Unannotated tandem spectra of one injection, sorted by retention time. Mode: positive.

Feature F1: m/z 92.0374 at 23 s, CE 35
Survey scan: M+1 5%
| Mass | Rel. Int. |
| --- | --- |
| 52.0190 | 1000 |
| 65.0267 | 188 |
| 92.0374 | 106 |
| 60.0166 | 65 |
| 84.9811 | 65 |
| 64.0763 | 57 |

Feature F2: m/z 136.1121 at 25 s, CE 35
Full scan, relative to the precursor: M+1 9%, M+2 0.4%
| Mass | Rel. Int. |
| --- | --- |
| 136.1122 | 1000 |
| 121.0889 | 21 |

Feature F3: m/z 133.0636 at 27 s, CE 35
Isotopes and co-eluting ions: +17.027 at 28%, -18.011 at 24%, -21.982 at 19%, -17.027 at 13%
| Mass | Rel. Int. |
| --- | --- |
| 95.1236 | 1000 |
| 72.8828 | 903 |
| 69.9041 | 902 |
| 91.9250 | 897 |

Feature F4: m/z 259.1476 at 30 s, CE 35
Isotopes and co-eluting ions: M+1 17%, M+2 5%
| Mass | Rel. Int. |
| --- | --- |
| 217.1589 | 1000 |
| 231.1747 | 707 |
| 57.0706 | 517 |
| 133.1008 | 398 |
| 173.1333 | 388 |
| 171.1171 | 378 |
| 199.1483 | 368 |
| 189.1270 | 364 |
| 175.1118 | 356 |
| 157.1463 | 313 |
| 57.0315 | 296 |
| 61.9088 | 293 |

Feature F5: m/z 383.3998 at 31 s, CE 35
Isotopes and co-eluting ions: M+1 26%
| Mass | Rel. Int. |
| --- | --- |
| 193.1336 | 1000 |
| 128.9536 | 867 |
| 145.0858 | 241 |
| 82.9846 | 165 |
| 253.2630 | 160 |
| 82.9647 | 158 |
| 284.1296 | 147 |
| 83.8870 | 144 |
| 313.1748 | 140 |
| 141.1174 | 138 |
| 148.1855 | 135 |
| 75.9258 | 122 |

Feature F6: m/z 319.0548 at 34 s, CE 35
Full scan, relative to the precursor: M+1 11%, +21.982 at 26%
| Mass | Rel. Int. |
| --- | --- |
| 234.0770 | 1000 |
| 144.9931 | 315 |
| 112.0737 | 113 |
| 128.9539 | 65 |
| 81.0705 | 41 |
| 95.0863 | 35 |
| 109.1016 | 32 |
| 107.9671 | 29 |
| 66.9800 | 29 |

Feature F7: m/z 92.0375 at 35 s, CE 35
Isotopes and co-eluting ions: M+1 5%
| Mass | Rel. Int. |
| --- | --- |
| 52.0190 | 1000 |
| 65.0268 | 210 |
| 79.9090 | 97 |
| 80.0390 | 93 |
| 92.0375 | 91 |
| 60.9371 | 86 |

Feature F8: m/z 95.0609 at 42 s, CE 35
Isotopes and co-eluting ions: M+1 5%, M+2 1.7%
| Mass | Rel. Int. |
| --- | --- |
| 95.0609 | 1000 |
| 54.0347 | 282 |
| 68.0503 | 103 |
| 53.9983 | 99 |
| 67.0551 | 64 |
| 72.8760 | 49 |
| 66.9893 | 40 |
| 61.0360 | 35 |

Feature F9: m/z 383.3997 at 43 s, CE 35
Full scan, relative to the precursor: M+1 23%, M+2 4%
| Mass | Rel. Int. |
| --- | --- |
| 193.1337 | 1000 |
| 217.7758 | 628 |
| 128.9535 | 621 |
| 313.1779 | 190 |
| 221.1736 | 156 |
| 124.0618 | 148 |
| 301.9745 | 146 |
| 245.0998 | 128 |
| 122.8568 | 126 |
| 227.7989 | 124 |
| 253.2409 | 121 |
| 55.9945 | 116 |
| 60.9003 | 112 |

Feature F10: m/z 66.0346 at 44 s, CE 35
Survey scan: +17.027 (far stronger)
| Mass | Rel. Int. |
| --- | --- |
| 66.0346 | 1000 |
| 61.8650 | 28 |
| 61.9060 | 27 |
| 52.7849 | 26 |

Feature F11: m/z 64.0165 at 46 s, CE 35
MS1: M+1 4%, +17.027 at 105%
| Mass | Rel. Int. |
| --- | --- |
| 64.0188 | 1000 |
| 57.4063 | 599 |
| 52.9895 | 588 |
| 58.9424 | 549 |

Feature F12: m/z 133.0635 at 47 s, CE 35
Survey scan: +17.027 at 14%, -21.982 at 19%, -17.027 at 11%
| Mass | Rel. Int. |
| --- | --- |
| 109.9491 | 1000 |
| 105.0703 | 911 |
| 72.0814 | 595 |
| 80.0160 | 576 |

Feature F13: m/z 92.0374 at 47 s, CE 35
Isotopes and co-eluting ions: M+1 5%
| Mass | Rel. Int. |
| --- | --- |
| 52.0190 | 1000 |
| 65.0268 | 152 |
| 92.0375 | 86 |
| 82.2911 | 65 |
| 54.3842 | 59 |
| 79.6136 | 57 |
| 83.6065 | 55 |
| 65.3635 | 54 |
| 80.5238 | 53 |
| 78.8117 | 52 |
| 54.2230 | 48 |

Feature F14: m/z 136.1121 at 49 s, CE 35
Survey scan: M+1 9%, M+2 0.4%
| Mass | Rel. Int. |
| --- | --- |
| 136.1122 | 1000 |
| 121.0889 | 20 |

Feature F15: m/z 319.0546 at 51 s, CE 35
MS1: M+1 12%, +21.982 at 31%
| Mass | Rel. Int. |
| --- | --- |
| 234.0772 | 1000 |
| 144.9931 | 348 |
| 128.9536 | 108 |
| 112.0736 | 67 |
| 67.0549 | 38 |
| 198.0615 | 30 |
| 203.8319 | 28 |
| 81.0706 | 27 |
| 224.9268 | 27 |
| 180.7785 | 26 |
| 262.1708 | 26 |
| 72.9437 | 25 |
| 226.8202 | 25 |
| 62.0199 | 25 |

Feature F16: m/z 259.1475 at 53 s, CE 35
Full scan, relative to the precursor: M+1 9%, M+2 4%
| Mass | Rel. Int. |
| --- | --- |
| 217.1593 | 1000 |
| 231.1738 | 661 |
| 199.1480 | 488 |
| 226.8129 | 398 |
| 203.1064 | 384 |
| 171.1169 | 361 |
| 203.1800 | 350 |
| 173.1323 | 335 |
| 161.0958 | 325 |
| 53.0704 | 313 |
| 88.1089 | 306 |
| 165.1941 | 282 |
| 210.0548 | 278 |
| 85.8640 | 277 |

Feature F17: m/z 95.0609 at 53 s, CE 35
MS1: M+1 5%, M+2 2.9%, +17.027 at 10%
| Mass | Rel. Int. |
| --- | --- |
| 95.0609 | 1000 |
| 54.0347 | 261 |
| 68.0502 | 147 |
| 53.9982 | 106 |
| 67.0550 | 101 |
| 56.9626 | 43 |

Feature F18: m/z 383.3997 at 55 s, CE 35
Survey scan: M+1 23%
| Mass | Rel. Int. |
| --- | --- |
| 193.1338 | 1000 |
| 128.9535 | 586 |
| 217.7887 | 443 |
| 217.7757 | 345 |
| 313.1756 | 264 |
| 145.0856 | 166 |
| 332.6528 | 160 |
| 165.1387 | 151 |
| 365.8636 | 147 |
| 293.3512 | 134 |
| 340.0701 | 130 |
| 230.1508 | 125 |
| 75.9389 | 122 |
| 50.9569 | 122 |

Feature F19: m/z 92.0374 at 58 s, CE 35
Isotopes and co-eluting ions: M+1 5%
| Mass | Rel. Int. |
| --- | --- |
| 52.0190 | 1000 |
| 65.0267 | 244 |
| 50.9852 | 94 |
| 64.9675 | 85 |

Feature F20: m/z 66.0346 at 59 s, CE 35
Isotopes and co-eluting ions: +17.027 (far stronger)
| Mass | Rel. Int. |
| --- | --- |
| 66.0346 | 1000 |
| 54.6847 | 30 |
| 63.1536 | 26 |
| 62.2584 | 25 |

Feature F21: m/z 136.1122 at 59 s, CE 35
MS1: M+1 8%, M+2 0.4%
| Mass | Rel. Int. |
| --- | --- |
| 136.1122 | 1000 |
| 121.0889 | 17 |

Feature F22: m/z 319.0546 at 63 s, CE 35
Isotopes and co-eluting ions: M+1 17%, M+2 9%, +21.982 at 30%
| Mass | Rel. Int. |
| --- | --- |
| 234.0771 | 1000 |
| 144.9931 | 304 |
| 128.9538 | 97 |
| 112.0735 | 77 |
| 95.0860 | 41 |
| 142.1106 | 30 |
| 188.2396 | 26 |
| 214.9713 | 26 |
| 70.0590 | 26 |
| 129.9287 | 23 |

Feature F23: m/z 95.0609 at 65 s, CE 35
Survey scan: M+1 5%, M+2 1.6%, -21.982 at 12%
| Mass | Rel. Int. |
| --- | --- |
| 95.0609 | 1000 |
| 54.0347 | 204 |
| 68.0502 | 129 |
| 53.9983 | 114 |
| 67.0549 | 86 |
| 88.9873 | 37 |

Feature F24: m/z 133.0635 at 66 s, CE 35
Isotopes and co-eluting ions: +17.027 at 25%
| Mass | Rel. Int. |
| --- | --- |
| 105.0702 | 1000 |
| 88.0220 | 962 |
| 133.0635 | 884 |
| 87.0234 | 684 |
| 53.9744 | 617 |

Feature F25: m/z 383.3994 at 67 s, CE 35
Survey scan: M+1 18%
| Mass | Rel. Int. |
| --- | --- |
| 193.1336 | 1000 |
| 128.9536 | 744 |
| 217.7841 | 716 |
| 313.1756 | 172 |
| 165.1387 | 157 |
| 62.9824 | 157 |
| 301.9767 | 140 |
| 379.4219 | 138 |
| 250.8633 | 126 |
| 365.6951 | 120 |
| 242.0538 | 120 |
| 271.8148 | 108 |

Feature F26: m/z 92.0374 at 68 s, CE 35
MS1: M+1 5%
| Mass | Rel. Int. |
| --- | --- |
| 52.0190 | 1000 |
| 65.0268 | 212 |
| 92.0373 | 165 |
| 52.4937 | 79 |
| 52.6501 | 67 |
| 56.7653 | 58 |

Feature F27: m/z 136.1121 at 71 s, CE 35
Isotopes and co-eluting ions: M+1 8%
| Mass | Rel. Int. |
| --- | --- |
| 136.1122 | 1000 |
| 121.0890 | 19 |

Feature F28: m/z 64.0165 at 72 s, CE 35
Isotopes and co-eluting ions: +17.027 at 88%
| Mass | Rel. Int. |
| --- | --- |
| 64.0189 | 1000 |
| 61.5862 | 413 |
| 54.9807 | 408 |
| 57.0259 | 386 |
| 60.9770 | 354 |

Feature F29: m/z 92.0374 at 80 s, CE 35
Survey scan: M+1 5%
| Mass | Rel. Int. |
| --- | --- |
| 52.0190 | 1000 |
| 65.0268 | 202 |
| 92.0374 | 164 |
| 78.0497 | 73 |
| 83.9986 | 65 |

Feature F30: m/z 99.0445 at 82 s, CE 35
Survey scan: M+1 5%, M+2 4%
| Mass | Rel. Int. |
| --- | --- |
| 99.0445 | 1000 |
| 55.0186 | 665 |
| 82.0658 | 42 |
| 58.0659 | 31 |
| 57.0454 | 15 |
| 81.0454 | 13 |
| 72.8909 | 11 |
| 61.9727 | 11 |

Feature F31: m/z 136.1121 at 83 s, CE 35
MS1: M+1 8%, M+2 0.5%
| Mass | Rel. Int. |
| --- | --- |
| 136.1121 | 1000 |
| 121.0888 | 18 |

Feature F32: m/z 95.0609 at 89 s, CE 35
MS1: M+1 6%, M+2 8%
| Mass | Rel. Int. |
| --- | --- |
| 95.0609 | 1000 |
| 54.0347 | 210 |
| 67.0550 | 165 |
| 68.0502 | 143 |
| 53.9983 | 89 |
| 82.9867 | 49 |
| 81.0678 | 41 |

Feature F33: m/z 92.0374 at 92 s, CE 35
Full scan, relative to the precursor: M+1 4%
| Mass | Rel. Int. |
| --- | --- |
| 52.0190 | 1000 |
| 65.0267 | 210 |
| 92.0374 | 122 |
| 66.0219 | 107 |
| 80.0901 | 71 |

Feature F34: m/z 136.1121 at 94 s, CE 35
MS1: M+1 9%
| Mass | Rel. Int. |
| --- | --- |
| 136.1121 | 1000 |
| 121.0889 | 22 |

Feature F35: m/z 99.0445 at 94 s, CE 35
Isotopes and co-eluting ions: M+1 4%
| Mass | Rel. Int. |
| --- | --- |
| 99.0446 | 1000 |
| 55.0187 | 695 |
| 82.0658 | 9 |

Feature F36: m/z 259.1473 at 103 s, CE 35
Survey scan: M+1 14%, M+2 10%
| Mass | Rel. Int. |
| --- | --- |
| 217.1589 | 1000 |
| 199.1485 | 875 |
| 199.1120 | 818 |
| 89.0603 | 793 |
| 201.0914 | 789 |
| 99.0446 | 766 |
| 143.0857 | 753 |
| 171.1173 | 751 |
| 161.0965 | 745 |
| 131.0858 | 720 |
| 213.1269 | 704 |
| 213.1645 | 699 |
| 189.0912 | 695 |
| 145.1013 | 668 |

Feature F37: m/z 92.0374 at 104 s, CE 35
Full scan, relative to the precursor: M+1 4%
| Mass | Rel. Int. |
| --- | --- |
| 52.0190 | 1000 |
| 65.0268 | 228 |
| 92.0374 | 142 |
| 83.8793 | 81 |
| 83.8756 | 75 |
| 76.9186 | 64 |

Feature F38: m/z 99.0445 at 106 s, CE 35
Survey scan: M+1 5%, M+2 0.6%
| Mass | Rel. Int. |
| --- | --- |
| 99.0445 | 1000 |
| 55.0187 | 684 |
| 58.0659 | 247 |
| 82.0657 | 11 |

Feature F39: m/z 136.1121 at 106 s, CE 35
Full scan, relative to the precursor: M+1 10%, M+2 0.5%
| Mass | Rel. Int. |
| --- | --- |
| 136.1122 | 1000 |
| 121.0889 | 18 |

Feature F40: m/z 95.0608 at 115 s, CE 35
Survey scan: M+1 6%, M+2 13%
| Mass | Rel. Int. |
| --- | --- |
| 95.0609 | 1000 |
| 67.0549 | 420 |
| 54.0346 | 193 |
| 53.9982 | 146 |
| 68.0502 | 91 |
| 52.0233 | 53 |
| 51.0547 | 46 |
| 76.0804 | 45 |
| 69.8955 | 45 |
| 61.0921 | 45 |
| 56.0411 | 43 |

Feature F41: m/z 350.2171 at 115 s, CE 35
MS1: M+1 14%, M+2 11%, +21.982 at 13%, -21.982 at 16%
| Mass | Rel. Int. |
| --- | --- |
| 287.1487 | 1000 |
| 86.0974 | 795 |
| 89.0603 | 786 |
| 287.1646 | 734 |
| 107.0860 | 632 |
| 151.0970 | 604 |
| 268.9552 | 577 |
| 99.0445 | 549 |
| 110.0028 | 548 |
| 93.0706 | 544 |
| 107.8456 | 510 |
| 97.0657 | 490 |
| 125.8799 | 477 |
| 110.0140 | 460 |

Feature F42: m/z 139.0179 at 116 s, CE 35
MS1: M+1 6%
| Mass | Rel. Int. |
| --- | --- |
| 56.9656 | 1000 |
| 121.9424 | 428 |
| 121.0403 | 343 |
| 127.1572 | 276 |
| 72.9314 | 242 |
| 67.0171 | 231 |

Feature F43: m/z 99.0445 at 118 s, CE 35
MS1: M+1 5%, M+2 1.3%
| Mass | Rel. Int. |
| --- | --- |
| 99.0445 | 1000 |
| 55.0187 | 664 |
| 58.0659 | 386 |
| 82.0658 | 29 |
| 72.8863 | 9 |
| 67.0986 | 9 |
| 69.8812 | 8 |
| 71.0499 | 8 |
| 75.9849 | 8 |

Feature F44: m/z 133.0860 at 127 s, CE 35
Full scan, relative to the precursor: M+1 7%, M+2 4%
| Mass | Rel. Int. |
| --- | --- |
| 89.0603 | 1000 |
| 105.0704 | 443 |
| 91.0546 | 152 |
| 83.0920 | 115 |

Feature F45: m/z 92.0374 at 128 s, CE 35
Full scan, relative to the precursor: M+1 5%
| Mass | Rel. Int. |
| --- | --- |
| 52.0190 | 1000 |
| 65.0267 | 182 |
| 92.0374 | 120 |
| 74.0127 | 76 |

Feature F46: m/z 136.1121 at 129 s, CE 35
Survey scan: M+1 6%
| Mass | Rel. Int. |
| --- | --- |
| 136.1122 | 1000 |
| 121.0889 | 19 |

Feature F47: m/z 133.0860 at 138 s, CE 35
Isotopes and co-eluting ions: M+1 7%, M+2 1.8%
| Mass | Rel. Int. |
| --- | --- |
| 89.0603 | 1000 |
| 105.0702 | 302 |
| 65.0648 | 97 |
| 61.9646 | 86 |

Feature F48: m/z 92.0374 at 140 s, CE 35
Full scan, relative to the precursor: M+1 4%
| Mass | Rel. Int. |
| --- | --- |
| 52.0190 | 1000 |
| 65.0268 | 234 |
| 92.0376 | 92 |
| 74.0609 | 67 |
| 50.0586 | 64 |
| 56.9656 | 60 |
| 67.9748 | 59 |

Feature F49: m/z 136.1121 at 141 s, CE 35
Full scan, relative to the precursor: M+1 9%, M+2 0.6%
| Mass | Rel. Int. |
| --- | --- |
| 136.1122 | 1000 |
| 121.0889 | 20 |

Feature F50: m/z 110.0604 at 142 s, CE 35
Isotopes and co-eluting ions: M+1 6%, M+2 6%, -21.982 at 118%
| Mass | Rel. Int. |
| --- | --- |
| 110.0604 | 1000 |
| 82.0657 | 17 |

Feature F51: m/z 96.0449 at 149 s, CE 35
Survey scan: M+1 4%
| Mass | Rel. Int. |
| --- | --- |
| 96.0449 | 1000 |
| 68.0502 | 24 |
| 81.0579 | 14 |
| 79.0548 | 8 |

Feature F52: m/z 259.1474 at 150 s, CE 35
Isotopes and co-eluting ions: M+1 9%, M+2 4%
| Mass | Rel. Int. |
| --- | --- |
| 217.1585 | 1000 |
| 171.1169 | 535 |
| 199.1475 | 535 |
| 156.1380 | 472 |
| 213.1639 | 435 |
| 133.1015 | 418 |
| 142.9385 | 414 |
| 73.1065 | 384 |
| 73.0218 | 363 |
| 241.1597 | 348 |
| 83.0600 | 334 |

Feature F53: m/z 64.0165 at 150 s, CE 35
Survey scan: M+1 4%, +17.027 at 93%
| Mass | Rel. Int. |
| --- | --- |
| 64.0190 | 1000 |
| 63.3687 | 510 |
| 62.5658 | 488 |

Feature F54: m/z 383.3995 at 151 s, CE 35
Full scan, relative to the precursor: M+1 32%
| Mass | Rel. Int. |
| --- | --- |
| 193.1335 | 1000 |
| 128.9538 | 751 |
| 313.1765 | 632 |
| 62.9826 | 305 |
| 193.1806 | 278 |
| 313.8677 | 254 |
| 352.3012 | 238 |
| 61.9474 | 222 |
| 324.0148 | 222 |
| 367.6665 | 221 |
| 325.7778 | 221 |
| 81.0736 | 213 |
| 93.0704 | 198 |
| 104.9500 | 195 |

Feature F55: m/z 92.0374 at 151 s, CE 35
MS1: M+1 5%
| Mass | Rel. Int. |
| --- | --- |
| 52.0190 | 1000 |
| 65.0267 | 305 |
| 92.0374 | 117 |
| 76.0849 | 86 |
| 72.9417 | 77 |
| 69.9353 | 68 |

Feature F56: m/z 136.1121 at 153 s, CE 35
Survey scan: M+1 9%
| Mass | Rel. Int. |
| --- | --- |
| 136.1122 | 1000 |
| 121.0889 | 17 |

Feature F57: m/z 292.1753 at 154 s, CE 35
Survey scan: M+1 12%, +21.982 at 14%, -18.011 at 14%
| Mass | Rel. Int. |
| --- | --- |
| 128.9539 | 1000 |
| 234.0773 | 363 |
| 185.1502 | 294 |
| 253.0099 | 292 |
| 72.9437 | 278 |
| 110.9755 | 256 |
| 69.9445 | 253 |

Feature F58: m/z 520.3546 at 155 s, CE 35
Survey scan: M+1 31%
| Mass | Rel. Int. |
| --- | --- |
| 363.1712 | 1000 |
| 251.0470 | 732 |
| 307.1097 | 591 |
| 475.2981 | 526 |
| 419.2339 | 325 |
| 57.0707 | 276 |
| 180.2299 | 231 |
| 511.7656 | 211 |
| 317.0511 | 207 |
| 169.8827 | 204 |
| 226.9080 | 201 |
| 277.2329 | 197 |
| 360.7783 | 197 |
| 267.7599 | 195 |

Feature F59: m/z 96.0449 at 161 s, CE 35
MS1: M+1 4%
| Mass | Rel. Int. |
| --- | --- |
| 96.0449 | 1000 |
| 68.0502 | 19 |
| 81.0580 | 7 |

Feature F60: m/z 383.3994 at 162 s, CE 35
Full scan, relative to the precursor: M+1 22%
| Mass | Rel. Int. |
| --- | --- |
| 193.1340 | 1000 |
| 217.8069 | 721 |
| 128.9538 | 458 |
| 217.7937 | 320 |
| 313.1751 | 204 |
| 72.9025 | 196 |
| 319.9454 | 181 |
| 59.9691 | 178 |
| 184.1361 | 172 |
| 267.8426 | 169 |
| 112.9700 | 166 |
| 67.0508 | 164 |
| 180.2120 | 156 |

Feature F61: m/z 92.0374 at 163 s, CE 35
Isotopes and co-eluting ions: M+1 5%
| Mass | Rel. Int. |
| --- | --- |
| 52.0190 | 1000 |
| 65.0267 | 135 |
| 92.0374 | 98 |
| 66.0220 | 79 |
| 50.0424 | 65 |

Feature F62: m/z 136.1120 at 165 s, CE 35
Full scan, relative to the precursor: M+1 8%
| Mass | Rel. Int. |
| --- | --- |
| 136.1121 | 1000 |
| 121.0888 | 21 |

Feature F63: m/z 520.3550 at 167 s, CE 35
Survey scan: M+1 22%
| Mass | Rel. Int. |
| --- | --- |
| 215.0818 | 1000 |
| 251.0467 | 337 |
| 363.1727 | 305 |
| 475.2967 | 282 |
| 307.1093 | 281 |
| 520.3572 | 198 |
| 419.2341 | 163 |
| 435.4359 | 105 |
| 71.0294 | 94 |
| 79.8902 | 91 |
| 211.0520 | 87 |
| 189.0619 | 83 |
| 92.0235 | 82 |
| 115.9250 | 82 |

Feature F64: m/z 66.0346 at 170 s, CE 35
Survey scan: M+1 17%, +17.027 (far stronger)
| Mass | Rel. Int. |
| --- | --- |
| 66.0346 | 1000 |
| 61.7971 | 26 |

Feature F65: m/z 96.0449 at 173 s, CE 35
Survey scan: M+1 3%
| Mass | Rel. Int. |
| --- | --- |
| 96.0449 | 1000 |
| 68.0502 | 18 |
| 81.0579 | 7 |

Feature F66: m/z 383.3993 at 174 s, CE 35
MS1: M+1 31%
| Mass | Rel. Int. |
| --- | --- |
| 217.7982 | 1000 |
| 193.1338 | 857 |
| 128.9536 | 538 |
| 364.8660 | 283 |
| 313.1750 | 241 |
| 127.1033 | 172 |
| 220.8605 | 170 |
| 210.1315 | 163 |
| 225.7435 | 154 |

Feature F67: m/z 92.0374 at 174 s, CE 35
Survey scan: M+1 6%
| Mass | Rel. Int. |
| --- | --- |
| 52.0190 | 1000 |
| 65.0268 | 233 |
| 92.0375 | 152 |
| 66.0220 | 125 |
| 72.8963 | 81 |
| 57.0551 | 65 |

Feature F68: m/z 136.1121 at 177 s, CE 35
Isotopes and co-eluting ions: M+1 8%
| Mass | Rel. Int. |
| --- | --- |
| 136.1121 | 1000 |
| 121.0889 | 17 |

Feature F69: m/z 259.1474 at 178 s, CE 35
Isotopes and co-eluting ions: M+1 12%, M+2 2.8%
| Mass | Rel. Int. |
| --- | --- |
| 219.7518 | 1000 |
| 217.1587 | 805 |
| 57.0707 | 425 |
| 189.1642 | 337 |
| 231.1756 | 336 |
| 60.9995 | 282 |
| 161.0967 | 269 |
| 51.9585 | 265 |
| 70.9110 | 247 |
| 216.1860 | 236 |

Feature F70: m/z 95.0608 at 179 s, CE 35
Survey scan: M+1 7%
| Mass | Rel. Int. |
| --- | --- |
| 95.0609 | 1000 |
| 54.0346 | 182 |
| 67.0549 | 169 |
| 68.0501 | 79 |
| 53.9982 | 68 |

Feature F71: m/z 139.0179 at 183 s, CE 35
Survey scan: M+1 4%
| Mass | Rel. Int. |
| --- | --- |
| 56.9656 | 1000 |
| 121.0400 | 403 |
| 121.9424 | 241 |
| 94.0659 | 199 |
| 74.9328 | 167 |
| 76.0360 | 163 |
| 94.0155 | 160 |
| 103.0591 | 154 |
| 87.0522 | 149 |

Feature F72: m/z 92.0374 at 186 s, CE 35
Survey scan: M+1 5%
| Mass | Rel. Int. |
| --- | --- |
| 52.0190 | 1000 |
| 65.0268 | 163 |
| 66.0221 | 106 |
| 92.0375 | 99 |
| 72.8848 | 95 |
| 67.0956 | 82 |
| 69.9410 | 79 |
| 72.9519 | 79 |
| 72.9335 | 76 |

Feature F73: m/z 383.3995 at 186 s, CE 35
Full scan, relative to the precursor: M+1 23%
| Mass | Rel. Int. |
| --- | --- |
| 193.1337 | 1000 |
| 128.9536 | 477 |
| 220.9603 | 344 |
| 313.1759 | 229 |
| 236.1167 | 153 |
| 76.0886 | 150 |
| 76.0294 | 149 |
| 95.8615 | 145 |
| 69.8793 | 140 |
| 127.0541 | 137 |
| 183.1939 | 135 |
| 72.0927 | 133 |
| 207.8864 | 121 |
| 110.8816 | 119 |

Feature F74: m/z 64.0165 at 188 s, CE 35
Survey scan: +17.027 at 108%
| Mass | Rel. Int. |
| --- | --- |
| 64.0189 | 1000 |
| 61.6666 | 593 |
| 62.3178 | 564 |

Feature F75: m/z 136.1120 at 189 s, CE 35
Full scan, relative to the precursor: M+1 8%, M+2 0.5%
| Mass | Rel. Int. |
| --- | --- |
| 136.1122 | 1000 |
| 121.0889 | 18 |

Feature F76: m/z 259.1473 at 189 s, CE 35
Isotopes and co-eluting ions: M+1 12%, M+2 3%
| Mass | Rel. Int. |
| --- | --- |
| 217.1586 | 1000 |
| 231.1745 | 400 |
| 173.1328 | 379 |
| 57.0705 | 299 |
| 75.9077 | 280 |
| 53.0748 | 265 |
| 53.0762 | 253 |

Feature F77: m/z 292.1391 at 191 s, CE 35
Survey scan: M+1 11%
| Mass | Rel. Int. |
| --- | --- |
| 128.9536 | 1000 |
| 234.0770 | 894 |
| 226.8855 | 824 |
| 82.9280 | 464 |

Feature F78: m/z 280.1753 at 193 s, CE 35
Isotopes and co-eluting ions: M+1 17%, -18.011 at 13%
| Mass | Rel. Int. |
| --- | --- |
| 239.1393 | 1000 |
| 149.0238 | 751 |
| 238.0941 | 573 |
| 150.0267 | 523 |
| 250.0381 | 507 |
| 250.0239 | 446 |
| 185.9265 | 433 |
| 226.8660 | 430 |
| 157.9979 | 413 |
| 93.0189 | 410 |
| 67.0019 | 384 |

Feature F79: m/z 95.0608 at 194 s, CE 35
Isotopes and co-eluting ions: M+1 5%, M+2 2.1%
| Mass | Rel. Int. |
| --- | --- |
| 95.0609 | 1000 |
| 54.0346 | 323 |
| 67.0549 | 177 |
| 68.0502 | 131 |
| 77.9926 | 108 |
| 53.9983 | 108 |
| 66.9964 | 52 |

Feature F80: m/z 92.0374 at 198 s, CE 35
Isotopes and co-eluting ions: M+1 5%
| Mass | Rel. Int. |
| --- | --- |
| 52.0190 | 1000 |
| 65.0268 | 171 |
| 92.0376 | 150 |
| 66.0220 | 147 |

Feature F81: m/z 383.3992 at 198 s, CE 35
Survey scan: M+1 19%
| Mass | Rel. Int. |
| --- | --- |
| 193.1337 | 1000 |
| 128.9538 | 589 |
| 313.1765 | 256 |
| 220.9689 | 210 |
| 220.9582 | 196 |
| 379.1534 | 158 |
| 97.1014 | 158 |
| 364.8674 | 151 |
| 62.9204 | 151 |
| 365.8689 | 149 |
| 111.9592 | 145 |
| 137.0425 | 144 |
| 203.8971 | 142 |
| 142.9220 | 140 |

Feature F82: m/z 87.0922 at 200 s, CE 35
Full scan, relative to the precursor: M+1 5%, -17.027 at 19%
| Mass | Rel. Int. |
| --- | --- |
| 70.0659 | 1000 |
| 87.0923 | 290 |
| 53.0394 | 27 |
| 58.0660 | 23 |
| 59.0612 | 22 |

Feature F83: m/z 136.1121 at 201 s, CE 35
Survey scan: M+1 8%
| Mass | Rel. Int. |
| --- | --- |
| 136.1121 | 1000 |
| 121.0890 | 18 |

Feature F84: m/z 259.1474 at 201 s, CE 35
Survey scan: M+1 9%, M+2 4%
| Mass | Rel. Int. |
| --- | --- |
| 218.9342 | 1000 |
| 217.1591 | 622 |
| 213.1643 | 382 |
| 231.1746 | 346 |
| 189.1634 | 339 |
| 173.1331 | 298 |
| 57.0707 | 294 |
| 175.1118 | 271 |
| 125.9567 | 262 |
| 75.9029 | 250 |
| 75.9424 | 247 |
| 79.1027 | 242 |
| 120.1213 | 223 |
| 75.8733 | 217 |

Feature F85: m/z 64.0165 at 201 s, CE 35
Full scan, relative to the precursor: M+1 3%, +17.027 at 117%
| Mass | Rel. Int. |
| --- | --- |
| 64.0190 | 1000 |
| 60.4475 | 453 |
| 55.1272 | 403 |
| 55.2630 | 395 |
| 54.5918 | 392 |
| 57.4215 | 376 |
| 56.5723 | 375 |
| 62.5047 | 331 |

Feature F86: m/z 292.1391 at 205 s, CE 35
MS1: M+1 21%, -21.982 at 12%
| Mass | Rel. Int. |
| --- | --- |
| 234.0773 | 1000 |
| 128.9539 | 904 |
| 282.7580 | 695 |
| 243.7871 | 594 |
| 220.7542 | 489 |
| 99.9192 | 483 |

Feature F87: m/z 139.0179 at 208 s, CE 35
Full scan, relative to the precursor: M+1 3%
| Mass | Rel. Int. |
| --- | --- |
| 121.0399 | 1000 |
| 56.9656 | 933 |
| 111.0555 | 321 |
| 127.0196 | 190 |
| 121.9428 | 180 |

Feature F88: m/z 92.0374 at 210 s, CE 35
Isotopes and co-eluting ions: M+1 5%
| Mass | Rel. Int. |
| --- | --- |
| 52.0190 | 1000 |
| 65.0267 | 221 |
| 92.0373 | 93 |
| 60.8864 | 75 |

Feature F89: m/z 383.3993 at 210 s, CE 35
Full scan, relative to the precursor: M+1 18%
| Mass | Rel. Int. |
| --- | --- |
| 193.1335 | 1000 |
| 128.9537 | 666 |
| 220.9571 | 444 |
| 313.1769 | 359 |
| 365.2081 | 284 |
| 365.8663 | 210 |
| 216.0786 | 203 |
| 220.1743 | 190 |
| 62.9826 | 170 |
| 54.9275 | 156 |
| 81.0705 | 150 |
| 145.0800 | 136 |
| 81.8669 | 132 |
| 57.0706 | 124 |

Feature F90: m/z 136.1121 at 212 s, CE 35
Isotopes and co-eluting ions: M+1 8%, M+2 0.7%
| Mass | Rel. Int. |
| --- | --- |
| 136.1121 | 1000 |
| 121.0888 | 17 |

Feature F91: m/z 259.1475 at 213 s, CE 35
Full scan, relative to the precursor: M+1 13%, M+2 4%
| Mass | Rel. Int. |
| --- | --- |
| 218.9349 | 1000 |
| 217.1590 | 518 |
| 161.0960 | 310 |
| 171.1165 | 284 |
| 199.1484 | 272 |
| 114.0917 | 237 |
| 127.1281 | 217 |
| 221.8105 | 216 |
| 189.1274 | 208 |
| 179.7962 | 202 |
| 187.9927 | 202 |
| 231.1737 | 196 |
| 96.9127 | 187 |
| 57.0586 | 182 |

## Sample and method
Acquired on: Q Exactive
Study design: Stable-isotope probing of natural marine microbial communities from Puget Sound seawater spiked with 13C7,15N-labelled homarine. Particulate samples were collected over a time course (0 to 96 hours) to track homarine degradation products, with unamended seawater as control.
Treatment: 13C7,15N-labelled homarine
Time: 24 hours
Setting: Puget Sound seawater, 8 m depth, summer
Dose: 90 nM
Method: HILIC positive mode DDA
Latitude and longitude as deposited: 48.15 N, 123.01 W
Material: marine particulate matter on filter
Project: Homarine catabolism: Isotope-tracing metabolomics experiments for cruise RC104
